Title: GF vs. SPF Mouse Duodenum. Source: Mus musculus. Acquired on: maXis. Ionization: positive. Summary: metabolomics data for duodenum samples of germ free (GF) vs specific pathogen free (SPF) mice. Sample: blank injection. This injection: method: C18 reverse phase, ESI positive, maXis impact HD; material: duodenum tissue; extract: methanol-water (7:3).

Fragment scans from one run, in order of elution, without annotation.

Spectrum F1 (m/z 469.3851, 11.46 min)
104.9706 = 449
138.0627 = 347
140.9033 = 398
149.0208 = 271
162.0455 = 415
189.0151 = 593
196.8898 = 398
212.2428 = 525
216.9193 = 584
217.7985 = 517
231.0518 = 398
233.0140 = 372
242.8468 = 279
270.2443 = 356
274.1470 = 390
284.8106 = 398
287.1464 = 364
288.1819 = 559
305.2877 = 296
329.3192 = 406
333.7530 = 508
337.3762 = 466
355.2233 = 390
361.8970 = 390
367.7936 = 466
385.1761 = 262
403.1874 = 347
409.2853 = 322
422.9133 = 245
424.6689 = 339
427.2864 = 279
427.3481 = 423
431.3351 = 372
453.3876 = 525
466.3419 = 313
469.3819 = 999

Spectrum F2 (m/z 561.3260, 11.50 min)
82.9480 = 104
135.0037 = 118
146.9991 = 127
147.9260 = 134
177.0069 = 132
184.8921 = 143
195.0227 = 118
199.1108 = 154
217.0775 = 136
224.9081 = 116
226.9518 = 245
233.9073 = 127
234.1381 = 132
282.2735 = 111
323.9663 = 164
330.8434 = 129
331.8529 = 136
331.9942 = 127
335.2583 = 129
394.3124 = 118
404.7617 = 166
455.4472 = 127
479.3135 = 127
501.4363 = 114
504.4454 = 145
513.5089 = 136
515.3178 = 211
515.4206 = 114
516.3200 = 145
531.1399 = 139
536.8635 = 120
558.5179 = 118
558.5555 = 123
559.3793 = 999
559.5161 = 652
561.3246 = 624

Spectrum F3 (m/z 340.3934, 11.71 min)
81.0668 = 79
81.8868 = 73
85.1017 = 78
98.0656 = 59
129.1284 = 64
205.0474 = 88
226.1229 = 87
241.0503 = 49
241.1089 = 64
294.1584 = 42
295.1821 = 54
296.2965 = 56
338.8418 = 46
340.3933 = 999

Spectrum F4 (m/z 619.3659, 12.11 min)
80.9523 = 143
117.0895 = 102
158.9689 = 135
180.9987 = 145
186.1210 = 120
186.9926 = 120
233.1807 = 93
245.0666 = 104
259.9555 = 110
269.2515 = 100
287.1972 = 123
291.2234 = 96
295.9236 = 114
301.9656 = 137
328.9222 = 106
342.2348 = 156
342.7130 = 150
371.1595 = 106
389.2556 = 114
389.2948 = 120
389.9971 = 100
418.9529 = 96
438.7897 = 120
443.0681 = 96
453.0275 = 158
467.3036 = 127
471.4337 = 116
501.2933 = 93
545.3607 = 96
552.8800 = 96
565.3546 = 102
573.3585 = 131
577.0416 = 118
583.8902 = 123
617.5203 = 123
619.3690 = 999

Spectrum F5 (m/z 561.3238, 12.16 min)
82.9441 = 120
87.0416 = 86
90.9797 = 120
135.0010 = 107
135.0218 = 76
158.9651 = 88
176.0636 = 126
200.9517 = 128
204.9873 = 82
217.0095 = 82
218.9230 = 114
222.9769 = 99
226.9572 = 86
277.9411 = 105
279.1022 = 86
279.2351 = 99
303.0093 = 130
323.2574 = 99
334.1119 = 78
354.7730 = 105
357.1424 = 92
359.2200 = 76
378.8191 = 92
395.0178 = 101
411.2734 = 126
477.0389 = 97
514.3682 = 93
514.6788 = 84
515.3177 = 292
516.3295 = 133
516.4577 = 78
517.3209 = 120
558.5046 = 151
559.3779 = 599
559.5156 = 334
561.3201 = 999

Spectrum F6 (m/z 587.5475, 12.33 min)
135.0080 = 148
161.0977 = 145
174.9523 = 182
176.0636 = 125
185.0917 = 185
216.9218 = 111
226.9526 = 170
228.9140 = 153
229.0524 = 173
232.8618 = 122
276.8156 = 139
287.1530 = 182
288.8263 = 131
290.9009 = 114
296.9054 = 182
298.2084 = 136
315.0790 = 156
315.1884 = 148
324.2017 = 136
344.8614 = 156
354.1481 = 116
392.3675 = 233
394.8915 = 148
451.2644 = 111
453.3105 = 156
461.3492 = 122
472.3270 = 114
499.3630 = 150
519.4754 = 136
543.3483 = 148
544.4796 = 119
545.4122 = 122
565.8740 = 165
576.8022 = 201
585.5299 = 352
587.5437 = 999

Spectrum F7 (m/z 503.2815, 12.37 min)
90.9779 = 247
107.9732 = 152
121.0019 = 123
132.9855 = 112
135.0058 = 110
163.0108 = 73
175.0339 = 88
176.0672 = 179
184.8865 = 296
192.0110 = 82
198.0907 = 117
202.8953 = 106
216.9224 = 135
242.9673 = 79
252.8810 = 132
269.0655 = 88
290.1929 = 110
309.1127 = 168
309.1547 = 104
317.2104 = 84
327.8450 = 99
331.1357 = 146
333.0375 = 106
389.1690 = 75
403.2227 = 112
456.2995 = 75
457.2798 = 315
458.3016 = 84
459.2949 = 90
463.3583 = 117
464.9472 = 97
488.5174 = 108
501.3705 = 110
501.4171 = 99
501.4316 = 88
503.2784 = 999

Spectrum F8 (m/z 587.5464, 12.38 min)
80.9478 = 115
90.9786 = 160
118.0896 = 181
134.9965 = 121
158.9608 = 176
187.1217 = 137
190.0466 = 126
226.9535 = 358
227.9708 = 156
244.9700 = 144
250.9643 = 112
262.0782 = 105
280.1961 = 126
294.9291 = 121
298.9608 = 128
302.9611 = 117
317.0086 = 115
344.9170 = 137
359.1750 = 133
368.9223 = 133
373.9448 = 110
384.9961 = 110
417.1927 = 115
419.0584 = 117
420.8794 = 112
429.9938 = 108
444.8018 = 128
453.1044 = 151
497.9916 = 117
520.9537 = 119
528.4029 = 115
528.9834 = 128
537.0698 = 121
585.5092 = 422
585.5520 = 147
587.5462 = 999

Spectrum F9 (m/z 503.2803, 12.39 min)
123.0419 = 82
149.0571 = 79
162.0530 = 154
172.0358 = 96
175.1419 = 105
176.0691 = 69
184.8919 = 63
190.9933 = 89
208.8851 = 99
230.9822 = 135
231.1000 = 70
251.0054 = 105
273.9131 = 96
277.2460 = 94
284.9614 = 91
301.1890 = 70
336.2851 = 58
368.9913 = 81
371.1711 = 72
373.2305 = 70
399.2334 = 74
411.2741 = 74
421.9774 = 65
443.0389 = 58
457.2791 = 226
457.4470 = 72
458.2771 = 84
459.2882 = 82
465.0247 = 65
467.4197 = 79
501.3111 = 87
501.3467 = 82
501.3866 = 137
501.4012 = 79
501.4546 = 60
503.2807 = 999

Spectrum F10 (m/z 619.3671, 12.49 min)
115.0806 = 184
149.1081 = 158
154.9659 = 168
158.0245 = 158
175.1340 = 184
177.0888 = 168
216.9213 = 148
254.0379 = 164
277.9913 = 235
283.1355 = 177
294.1652 = 155
300.9717 = 210
302.0107 = 142
345.1758 = 190
350.2093 = 197
381.3039 = 145
396.0068 = 174
415.0237 = 200
415.4531 = 155
416.0976 = 193
419.2623 = 142
437.1133 = 158
493.3142 = 148
505.9641 = 155
511.3305 = 203
548.4581 = 168
551.4229 = 155
561.3114 = 145
561.4197 = 148
573.3569 = 251
599.9124 = 151
616.5460 = 145
617.4636 = 155
617.5153 = 222
617.5533 = 164
619.3641 = 999

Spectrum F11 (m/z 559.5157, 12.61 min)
95.0865 = 203
120.9888 = 182
190.9904 = 182
193.0839 = 186
216.9173 = 168
220.1159 = 259
226.9516 = 189
228.9532 = 175
230.9789 = 235
252.9837 = 207
282.2762 = 228
285.0416 = 165
286.9106 = 179
288.0836 = 168
294.9154 = 196
311.2868 = 158
322.9758 = 172
323.9262 = 189
329.1743 = 165
330.8463 = 214
352.8939 = 221
354.9567 = 172
359.0959 = 224
388.9925 = 182
390.9749 = 158
407.8743 = 172
409.9001 = 168
415.2500 = 168
420.9812 = 179
421.2333 = 203
424.9262 = 182
489.0754 = 189
498.9900 = 158
520.9717 = 207
521.7615 = 172
559.5148 = 999

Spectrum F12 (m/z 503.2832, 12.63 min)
90.9741 = 118
101.0585 = 118
129.0922 = 94
140.9621 = 157
162.0468 = 111
171.1035 = 99
182.1208 = 122
184.8857 = 256
207.0217 = 118
226.9514 = 122
237.9154 = 86
241.0500 = 88
252.8777 = 84
275.0557 = 103
299.1568 = 94
301.0060 = 101
308.0338 = 69
323.1219 = 76
336.9925 = 69
371.1708 = 75
399.2404 = 82
411.2824 = 126
436.9758 = 90
437.1171 = 84
443.7460 = 73
457.2805 = 71
458.2796 = 97
460.4362 = 120
462.1909 = 65
464.2146 = 101
500.3810 = 101
500.4966 = 86
501.3175 = 69
501.4265 = 67
501.4689 = 107
503.2798 = 999

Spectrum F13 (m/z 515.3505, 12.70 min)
90.9760 = 203
102.0972 = 144
107.9732 = 109
140.9716 = 107
158.9632 = 105
175.0339 = 127
176.0670 = 125
182.9642 = 111
184.8863 = 238
205.9877 = 102
230.2304 = 138
240.1251 = 96
250.8761 = 107
252.9679 = 111
256.2641 = 301
257.2640 = 167
274.2783 = 161
276.0886 = 113
280.8887 = 113
283.2618 = 522
284.2686 = 127
287.0387 = 111
308.8996 = 102
315.2002 = 115
319.0115 = 105
319.8144 = 125
336.1464 = 111
369.2317 = 121
385.1755 = 107
459.4258 = 134
469.3138 = 199
470.3076 = 115
512.5043 = 213
513.3890 = 138
513.5067 = 184
515.3534 = 999

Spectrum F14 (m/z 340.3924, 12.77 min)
95.0848 = 122
134.0239 = 107
135.0038 = 115
159.0133 = 102
160.0352 = 118
166.0918 = 93
247.1033 = 133
254.8595 = 71
258.1291 = 115
259.0401 = 100
284.3347 = 109
296.2011 = 87
296.2956 = 180
297.3003 = 120
299.1506 = 93
340.3921 = 999

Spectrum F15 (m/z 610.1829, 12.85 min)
72.9103 = 135
134.0167 = 145
149.0447 = 230
167.0559 = 358
175.2075 = 130
190.0383 = 142
221.0816 = 138
222.0831 = 225
226.9454 = 242
239.0932 = 529
240.0954 = 199
268.9815 = 147
270.9827 = 133
281.0496 = 437
285.0076 = 527
286.0056 = 173
288.2625 = 135
299.0630 = 774
300.0549 = 190
300.0995 = 147
301.0542 = 140
304.0311 = 223
305.0962 = 130
355.0673 = 999
356.0692 = 624
357.0686 = 401
358.0607 = 133
400.9923 = 138
401.9834 = 176
402.9629 = 130
406.3502 = 173
415.0328 = 197
418.9900 = 294
499.7230 = 142
542.9779 = 147
588.3943 = 145

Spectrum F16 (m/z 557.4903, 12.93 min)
81.0894 = 801
90.9768 = 755
133.9775 = 604
135.0109 = 720
158.9662 = 557
159.9643 = 616
160.0347 = 627
176.0648 = 650
204.0407 = 685
216.9230 = 976
218.9185 = 999
222.9770 = 511
226.9511 = 917
261.0685 = 917
276.1677 = 453
284.2735 = 697
285.8240 = 871
292.9863 = 534
294.9699 = 523
296.8986 = 616
303.1582 = 766
320.8531 = 650
321.1451 = 557
324.9000 = 813
330.2318 = 778
352.7952 = 534
353.9349 = 674
363.1945 = 476
387.2536 = 511
388.1734 = 511
415.1203 = 453
439.3181 = 465
515.4549 = 476
554.4276 = 685
554.8377 = 732
555.2938 = 441

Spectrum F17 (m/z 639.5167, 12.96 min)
117.0980 = 192
140.9763 = 137
148.9427 = 152
148.9599 = 172
158.9622 = 146
161.0196 = 143
174.0517 = 129
196.8309 = 126
216.9165 = 135
226.9514 = 212
232.9074 = 155
247.0839 = 120
283.2624 = 143
299.1534 = 140
307.2249 = 135
315.9831 = 212
327.3592 = 209
351.2198 = 143
366.9701 = 149
394.2205 = 215
423.2603 = 163
438.7769 = 137
455.2809 = 155
500.3676 = 143
511.4379 = 140
513.3863 = 146
520.2734 = 132
533.3311 = 132
545.3754 = 149
588.7706 = 129
590.3538 = 129
595.4991 = 132
597.4702 = 146
621.4119 = 146
637.5321 = 198
639.5161 = 999

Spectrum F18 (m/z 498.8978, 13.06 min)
90.9765 = 147
132.9947 = 96
158.9617 = 319
177.0305 = 96
178.1219 = 85
196.8645 = 79
216.9220 = 104
218.9156 = 96
219.0645 = 89
225.8091 = 93
226.9495 = 999
249.1068 = 117
272.9894 = 87
290.9521 = 106
294.9327 = 87
295.0966 = 83
296.0090 = 89
298.0269 = 96
314.8676 = 87
328.9438 = 121
330.9313 = 81
360.9557 = 87
364.6852 = 89
371.1634 = 83
374.8913 = 87
381.2921 = 142
416.9819 = 89
439.1853 = 110
451.3494 = 110
452.3681 = 115
454.6791 = 134
470.1613 = 85
472.9844 = 104
480.4800 = 89
481.4478 = 91
497.1848 = 100

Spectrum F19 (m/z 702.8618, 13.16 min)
96.9037 = 104
97.0975 = 114
134.0191 = 92
150.9365 = 104
158.9574 = 108
176.0348 = 104
184.0764 = 108
207.1219 = 120
216.9218 = 163
217.9567 = 129
226.9515 = 999
228.9534 = 170
234.8806 = 106
245.2253 = 116
296.9640 = 92
302.0209 = 131
303.9828 = 106
314.2753 = 114
360.8612 = 110
362.9300 = 100
362.9979 = 92
364.2488 = 104
371.1633 = 104
392.8760 = 120
399.2293 = 90
410.7743 = 114
430.9138 = 212
437.1797 = 121
475.2871 = 116
478.7952 = 110
505.8566 = 100
533.3267 = 100
669.4254 = 139
677.8143 = 121
699.4515 = 131
699.6250 = 120

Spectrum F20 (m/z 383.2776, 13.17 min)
114.0889 = 136
129.0426 = 105
197.2272 = 187
199.0600 = 131
212.2397 = 69
214.2571 = 118
250.2314 = 80
264.0870 = 121
269.0298 = 151
297.2621 = 151
321.8227 = 116
324.3257 = 999
325.3229 = 175
328.2376 = 80
379.6945 = 82
383.2730 = 141

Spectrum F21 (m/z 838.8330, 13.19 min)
81.0686 = 95
87.0436 = 98
138.0579 = 97
158.9627 = 151
177.1099 = 118
184.0723 = 250
203.1192 = 105
226.9509 = 894
244.1681 = 105
244.9608 = 108
362.9250 = 999
378.1275 = 107
428.8819 = 97
430.9138 = 578
431.9183 = 100
432.9216 = 102
465.2433 = 112
497.9564 = 90
504.9361 = 112
566.8857 = 153
567.8862 = 113
600.6769 = 102
611.4577 = 105
627.5472 = 90
638.7814 = 97
651.5301 = 115
652.5251 = 108
653.5309 = 163
655.4277 = 103
655.5623 = 93
702.8624 = 142
748.4895 = 125
774.7348 = 105
776.5784 = 100
778.5184 = 95
838.8434 = 93

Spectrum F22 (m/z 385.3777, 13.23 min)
95.0855 = 69
123.1181 = 88
184.8850 = 82
185.8907 = 47
230.2005 = 48
267.2721 = 72
289.2593 = 66
292.0009 = 103
294.2471 = 58
296.0810 = 84
323.7908 = 50
323.9661 = 100
324.0448 = 95
324.3254 = 999
324.3740 = 75
325.3271 = 307
326.3354 = 104
327.3344 = 72
330.6913 = 50
338.3114 = 56
341.3676 = 61
383.3251 = 75
383.4417 = 55
383.4529 = 53
385.3749 = 69

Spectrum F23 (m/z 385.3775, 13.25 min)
75.0802 = 76
85.1078 = 78
124.0827 = 73
139.0008 = 71
173.0699 = 88
190.1016 = 92
216.8958 = 45
259.0686 = 74
267.7501 = 39
298.3154 = 88
303.0999 = 59
322.8686 = 48
324.3265 = 999
325.3275 = 181
326.3373 = 88
327.3273 = 59
341.1951 = 60

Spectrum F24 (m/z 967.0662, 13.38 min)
201.8348 = 95
208.8706 = 123
220.9336 = 80
245.8637 = 93
249.8947 = 72
263.7187 = 55
297.9615 = 60
306.9044 = 117
307.8942 = 90
323.8047 = 55
324.9037 = 97
345.0203 = 68
353.9837 = 97
367.7777 = 86
449.1220 = 70
490.1443 = 80
604.8735 = 88
772.7159 = 74
784.5807 = 97
791.6177 = 99
801.5706 = 88
805.2498 = 115
806.5026 = 74
808.4909 = 105
838.6445 = 88
857.0272 = 84
921.2159 = 121
921.7892 = 105
921.8918 = 86
922.0070 = 999
922.1721 = 101
923.0134 = 409
923.9873 = 62
924.0265 = 60
962.9465 = 92
964.9893 = 111

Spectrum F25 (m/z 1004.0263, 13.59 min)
86.1002 = 109
219.8948 = 55
226.8945 = 139
230.8914 = 56
239.1957 = 60
244.9171 = 68
246.8528 = 60
248.8996 = 56
250.9308 = 54
266.8268 = 54
266.9047 = 62
274.9008 = 74
289.9761 = 72
295.9541 = 56
298.9814 = 67
307.9430 = 73
364.9318 = 66
376.0003 = 69
381.1172 = 60
390.0204 = 65
390.8531 = 54
473.1700 = 59
476.8699 = 79
478.2513 = 63
484.1599 = 69
524.9175 = 63
793.8397 = 77
796.3115 = 86
848.7200 = 69
911.1498 = 59
930.6218 = 55
942.3745 = 54
943.9896 = 999
944.1183 = 88
944.9988 = 215
1001.9612 = 56

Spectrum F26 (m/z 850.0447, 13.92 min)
195.0111 = 74
232.9255 = 125
305.9717 = 133
310.9326 = 144
393.4077 = 129
434.8589 = 89
465.7789 = 99
486.1387 = 93
509.1206 = 93
576.4537 = 110
580.7476 = 87
597.7809 = 93
612.7799 = 93
623.7179 = 91
671.2209 = 196
675.9693 = 110
676.7169 = 82
682.0121 = 87
685.1772 = 101
688.1412 = 125
702.7298 = 72
716.8753 = 78
727.3075 = 106
734.7675 = 141
746.8163 = 76
753.3602 = 87
768.6155 = 72
807.8521 = 158
807.9951 = 999
808.0742 = 182
808.1572 = 91
809.0027 = 220
809.1238 = 91
809.9941 = 171
813.4722 = 87
850.0335 = 118

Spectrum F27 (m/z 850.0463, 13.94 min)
157.0812 = 88
239.0942 = 69
371.3469 = 67
376.0466 = 50
487.3932 = 62
505.7624 = 73
509.1342 = 55
510.7098 = 81
534.9067 = 73
540.1099 = 55
584.4952 = 66
588.8670 = 69
590.9720 = 102
605.2354 = 62
610.8577 = 73
620.6093 = 88
632.3563 = 93
644.7382 = 64
665.1783 = 95
677.6690 = 124
703.3204 = 90
708.9249 = 74
713.2397 = 73
713.6698 = 102
727.7903 = 52
728.9008 = 66
729.4323 = 67
758.3009 = 100
781.3213 = 128
789.9711 = 64
807.9996 = 999
808.1014 = 228
809.0004 = 235
811.0308 = 50
812.8604 = 50
850.0474 = 85
